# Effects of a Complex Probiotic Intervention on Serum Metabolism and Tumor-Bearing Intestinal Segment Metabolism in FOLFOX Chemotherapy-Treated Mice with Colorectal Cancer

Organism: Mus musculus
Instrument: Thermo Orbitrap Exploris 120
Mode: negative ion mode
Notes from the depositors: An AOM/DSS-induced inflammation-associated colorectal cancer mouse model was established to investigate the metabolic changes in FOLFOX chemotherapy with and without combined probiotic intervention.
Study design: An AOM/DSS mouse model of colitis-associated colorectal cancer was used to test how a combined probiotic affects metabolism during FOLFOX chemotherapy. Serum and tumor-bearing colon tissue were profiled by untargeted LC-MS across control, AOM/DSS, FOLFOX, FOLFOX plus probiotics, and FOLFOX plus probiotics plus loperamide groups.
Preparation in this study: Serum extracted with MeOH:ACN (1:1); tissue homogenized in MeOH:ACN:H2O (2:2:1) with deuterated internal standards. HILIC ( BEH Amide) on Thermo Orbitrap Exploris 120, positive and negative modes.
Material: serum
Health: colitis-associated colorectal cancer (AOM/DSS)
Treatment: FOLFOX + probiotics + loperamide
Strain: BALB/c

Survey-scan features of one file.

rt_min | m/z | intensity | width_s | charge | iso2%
0.66 | 199.133 | 6.0e5 | 4 | - | -
0.66 | 329.246 | 5.9e5 | 3 | - | -
0.66 | 973.657 | 5.8e5 | 5 | - | -
0.66 | 317.211 | 5.6e5 | 3 | - | -
0.66 | 964.623 | 5.5e5 | 6 | - | -
0.66 | 287.006 | 5.5e5 | 3 | - | -
0.66 | 249.148 | 5.4e5 | 7 | - | -
0.66 | 267.232 | 4.9e5 | 3 | - | -
0.66 | 367.211 | 4.9e5 | 7 | - | -
0.66 | 934.642 | 4.6e5 | 4 | - | -
0.66 | 471.346 | 4.5e5 | 6 | - | -
0.66 | 959.641 | 4.5e5 | 6 | - | -
0.66 | 90.950 | 4.4e5 | 5 | - | -
0.66 | 919.601 | 4.3e5 | 4 | - | -
0.66 | 944.589 | 4.3e5 | 5 | - | -
0.66 | 520.245 | 3.7e5 | 17 | - | -
0.66 | 303.162 | 3.4e5 | 4 | - | -
0.67 | 507.271 | 1.9e6 | 23 | - | -
0.67 | 119.976 | 1.8e6 | 15 | - | -
0.67 | 226.144 | 1.6e6 | 6 | - | -
0.67 | 101.060 | 1.5e6 | 5 | - | -
0.67 | 147.044 | 1.4e6 | 4 | - | -
0.67 | 154.947 | 1.4e6 | 28 | - | -
0.67 | 946.562 | 1.4e6 | 6 | 1 | -
0.67 | 349.149 | 1.2e6 | 4 | - | -
0.67 | 214.144 | 9.8e5 | 7 | - | -
0.67 | 119.034 | 9.5e5 | 7 | - | -
0.67 | 531.271 | 9.3e5 | 9 | 1 | -
0.67 | 163.039 | 8.9e5 | 16 | - | -
0.67 | 690.504 | 7.6e5 | 3 | - | -
0.67 | 119.016 | 7.1e5 | 7 | - | -
0.67 | 175.024 | 6.9e5 | 9 | - | -
0.67 | 507.221 | 6.6e5 | 4 | - | -
0.67 | 127.948 | 6.3e5 | 11 | - | -
0.67 | 211.133 | 6.3e5 | 4 | - | -
0.67 | 140.986 | 5.8e5 | 11 | - | -
0.67 | 379.248 | 5.7e5 | 4 | - | -
0.67 | 465.302 | 5.7e5 | 7 | - | -
0.67 | 349.237 | 5.4e5 | 3 | - | -
0.67 | 250.144 | 5.1e5 | 7 | - | -
0.67 | 79.957 | 5.1e5 | 6 | - | -
0.67 | 496.271 | 5.0e5 | 7 | - | -
0.67 | 325.183 | 4.9e5 | 11 | - | -
0.67 | 557.286 | 4.7e5 | 6 | - | -
0.67 | 233.029 | 4.5e5 | 8 | - | -
0.67 | 103.040 | 4.2e5 | 5 | - | -
0.67 | 103.003 | 3.9e5 | 8 | - | -
0.67 | 493.388 | 3.4e5 | 7 | - | -
0.68 | 237.060 | 2.0e6 | 7 | - | -
0.68 | 355.087 | 1.6e6 | 6 | - | -
0.68 | 461.310 | 1.4e6 | 5 | 1 | -
0.68 | 245.117 | 1.4e6 | 5 | - | -
0.68 | 157.086 | 1.4e6 | 5 | - | -
0.68 | 509.237 | 1.2e6 | 6 | 1 | -
0.68 | 377.232 | 1.1e6 | 5 | - | -
0.68 | 215.013 | 8.7e5 | 13 | - | -
0.68 | 513.269 | 8.7e5 | 5 | - | -
0.68 | 885.543 | 8.2e5 | 25 | - | -
0.68 | 511.253 | 7.5e5 | 6 | - | -
0.68 | 496.245 | 6.8e5 | 16 | - | -
0.68 | 962.632 | 6.3e5 | 5 | - | -
0.68 | 994.616 | 6.2e5 | 4 | - | -
0.68 | 795.545 | 6.0e5 | 5 | 1 | -
0.68 | 916.564 | 5.2e5 | 8 | - | -
0.68 | 497.274 | 5.1e5 | 3 | - | -
0.68 | 252.086 | 5.0e5 | 5 | - | -
0.68 | 357.081 | 4.9e5 | 3 | - | -
0.68 | 111.008 | 4.9e5 | 32 | - | -
0.68 | 423.164 | 4.4e5 | 4 | - | -
0.68 | 874.575 | 4.3e5 | 3 | - | -
0.68 | 403.159 | 4.0e5 | 5 | - | -
0.68 | 76.970 | 3.6e5 | 6 | - | -
0.68 | 455.263 | 2.8e5 | 3 | - | -
0.69 | 369.300 | 1.7e6 | 4 | 1 | -
0.69 | 186.055 | 1.4e6 | 3 | - | -
0.69 | 299.076 | 1.2e6 | 5 | - | -
0.69 | 665.388 | 1.1e6 | 4 | - | -
0.69 | 914.548 | 1.1e6 | 5 | 1 | -
0.69 | 487.342 | 1.0e6 | 5 | 1 | -
0.69 | 555.271 | 1.0e6 | 7 | 1 | -
0.69 | 986.633 | 5.8e5 | 2 | - | -
0.69 | 483.307 | 5.7e5 | 3 | - | -
0.69 | 509.322 | 4.6e5 | 3 | - | -
0.69 | 505.278 | 4.3e5 | 3 | - | -
0.69 | 83.013 | 3.7e5 | 5 | - | -
0.69 | 265.040 | 2.9e5 | 4 | - | -
0.70 | 399.183 | 1.9e6 | 5 | 1 | -
0.70 | 263.043 | 1.1e6 | 3 | - | -
0.70 | 270.170 | 1.1e6 | 5 | - | -
0.70 | 337.149 | 7.4e5 | 6 | - | -
0.70 | 290.062 | 6.0e5 | 5 | - | -
0.70 | 228.027 | 5.9e5 | 9 | - | -
0.70 | 435.222 | 4.0e5 | 5 | - | -
0.70 | 765.509 | 3.2e5 | 4 | - | -
0.70 | 910.599 | 2.8e5 | 3 | - | -
0.70 | 912.591 | 2.4e5 | 5 | - | -
0.70 | 96.942 | 2.1e5 | 5 | - | -
0.71 | 553.300 | 1.6e6 | 4 | 1 | -
0.71 | 255.159 | 1.6e6 | 8 | - | -
0.71 | 187.133 | 1.4e6 | 6 | - | -
0.71 | 247.133 | 1.1e6 | 4 | - | -
0.71 | 147.029 | 8.7e5 | 8 | - | -
0.71 | 155.001 | 7.7e5 | 12 | - | -
0.71 | 926.607 | 7.4e5 | 3 | 1 | -
0.71 | 900.594 | 7.4e5 | 4 | - | -
0.71 | 229.144 | 5.6e5 | 5 | - | -
0.71 | 872.691 | 4.2e5 | 5 | - | -
0.71 | 425.180 | 3.3e5 | 4 | - | -
0.71 | 886.549 | 2.8e5 | 30 | - | -
0.71 | 159.029 | 2.7e5 | 5 | - | -
0.71 | 884.598 | 2.5e5 | 5 | - | -
0.71 | 448.218 | 2.4e5 | 3 | - | -
0.71 | 368.082 | 2.4e5 | 5 | - | -
0.71 | 191.001 | 2.3e5 | 3 | - | -
0.73 | 190.035 | 1.7e6 | 15 | - | -
0.73 | 172.957 | 1.0e6 | 7 | - | -
0.73 | 102.019 | 9.7e5 | 17 | - | -
0.73 | 156.990 | 8.3e5 | 7 | - | -
0.73 | 191.072 | 5.7e5 | 3 | - | -
0.73 | 151.061 | 5.7e5 | 4 | - | -
0.73 | 232.924 | 4.9e5 | 3 | - | -
0.73 | 367.284 | 4.6e5 | 3 | - | -
0.73 | 250.967 | 3.4e5 | 3 | - | -
0.73 | 901.541 | 3.1e5 | 25 | - | -
0.73 | 857.515 | 2.9e5 | 18 | - | -
0.73 | 409.306 | 2.8e5 | 6 | - | -
0.73 | 161.081 | 2.4e5 | 11 | - | -
0.73 | 511.302 | 2.2e5 | 17 | - | -
0.73 | 230.024 | 1.9e5 | 5 | - | -
0.73 | 105.019 | 1.6e5 | 20 | - | -
0.73 | 112.015 | 1.5e5 | 27 | - | -
0.74 | 91.055 | 8.2e5 | 5 | - | -
0.74 | 313.092 | 5.1e5 | 3 | - | -
0.74 | 135.045 | 4.8e5 | 5 | - | -
0.74 | 765.456 | 2.7e5 | 13 | - | -
0.75 | 180.033 | 1.4e6 | 11 | - | -
0.75 | 315.082 | 5.7e5 | 3 | - | -
0.75 | 321.137 | 5.6e5 | 5 | - | -
0.75 | 783.516 | 2.0e5 | 23 | - | -
0.75 | 294.178 | 1.6e5 | 27 | - | -
0.75 | 836.597 | 1.4e5 | 4 | - | -
0.76 | 87.003 | 5.7e5 | 7 | - | -
0.76 | 140.010 | 5.2e5 | 3 | - | -
0.76 | 860.597 | 4.2e5 | 8 | - | -
0.76 | 753.454 | 3.2e5 | 15 | - | -
0.76 | 926.565 | 3.0e5 | 5 | 1 | -
0.76 | 886.613 | 2.8e5 | 11 | 1 | -
0.76 | 249.061 | 2.3e5 | 5 | - | -
0.76 | 843.548 | 1.8e5 | 13 | - | -
0.76 | 791.540 | 1.8e5 | 9 | - | -
0.77 | 870.579 | 1.1e6 | 10 | 1 | -
0.77 | 240.035 | 8.8e5 | 25 | - | -
0.77 | 537.287 | 7.0e5 | 4 | 1 | -
0.77 | 751.440 | 6.9e5 | 17 | - | -
0.77 | 184.985 | 4.1e5 | 21 | - | -
0.77 | 355.284 | 3.9e5 | 4 | - | -
0.77 | 93.841 | 3.1e5 | 9 | - | -
0.77 | 858.581 | 2.9e5 | 9 | 1 | -
0.77 | 888.591 | 2.9e5 | 12 | 1 | -
0.77 | 900.629 | 2.3e5 | 8 | - | -
0.77 | 96.956 | 1.8e5 | 9 | - | -
0.77 | 319.121 | 1.8e5 | 3 | - | -
0.77 | 93.953 | 1.7e5 | 9 | - | -
0.77 | 931.566 | 1.6e5 | 8 | - | -
0.77 | 929.545 | 1.4e5 | 7 | - | -
0.77 | 94.065 | 1.4e5 | 7 | - | -
0.77 | 123.979 | 1.1e5 | 9 | - | -
0.78 | 211.133 | 8.4e5 | 5 | - | -
0.78 | 892.563 | 3.7e5 | 9 | 1 | -
0.78 | 956.575 | 3.3e5 | 7 | 1 | -
0.78 | 765.524 | 2.7e5 | 10 | - | -
0.78 | 281.138 | 2.5e5 | 3 | - | -
0.78 | 890.604 | 2.4e5 | 8 | - | -
0.78 | 447.168 | 2.1e5 | 6 | - | -
0.78 | 894.578 | 1.9e5 | 11 | - | -
0.78 | 133.050 | 1.6e5 | 9 | - | -
0.78 | 162.982 | 1.3e5 | 27 | - | -
0.79 | 868.562 | 9.8e5 | 11 | 1 | -
0.79 | 896.598 | 7.4e5 | 11 | 1 | -
0.79 | 849.595 | 5.3e5 | 12 | 1 | -
0.79 | 86.987 | 2.8e5 | 13 | - | -
0.79 | 970.535 | 2.7e5 | 9 | - | -
0.79 | 998.568 | 2.3e5 | 9 | - | -
0.79 | 87.027 | 2.3e5 | 11 | - | -
0.79 | 983.600 | 2.1e5 | 7 | 1 | -
0.79 | 251.014 | 1.6e5 | 23 | - | -
0.79 | 191.038 | 1.3e5 | 9 | - | -
0.79 | 253.055 | 1.1e5 | 3 | - | -
0.80 | 954.559 | 5.1e5 | 7 | 1 | -
0.80 | 778.533 | 3.2e5 | 9 | 1 | -
0.80 | 861.545 | 2.0e5 | 27 | - | -
0.80 | 276.035 | 1.9e5 | 9 | - | -
0.80 | 901.690 | 1.5e5 | 10 | - | -
0.80 | 833.514 | 1.5e5 | 20 | - | -
0.80 | 425.198 | 1.2e5 | 4 | - | -
0.81 | 315.216 | 6.8e5 | 5 | 1 | -
0.81 | 137.035 | 2.6e5 | 4 | - | -
0.81 | 972.551 | 2.2e5 | 9 | 1 | -
0.81 | 445.294 | 1.7e5 | 3 | - | -
0.81 | 260.040 | 1.3e5 | 10 | - | -
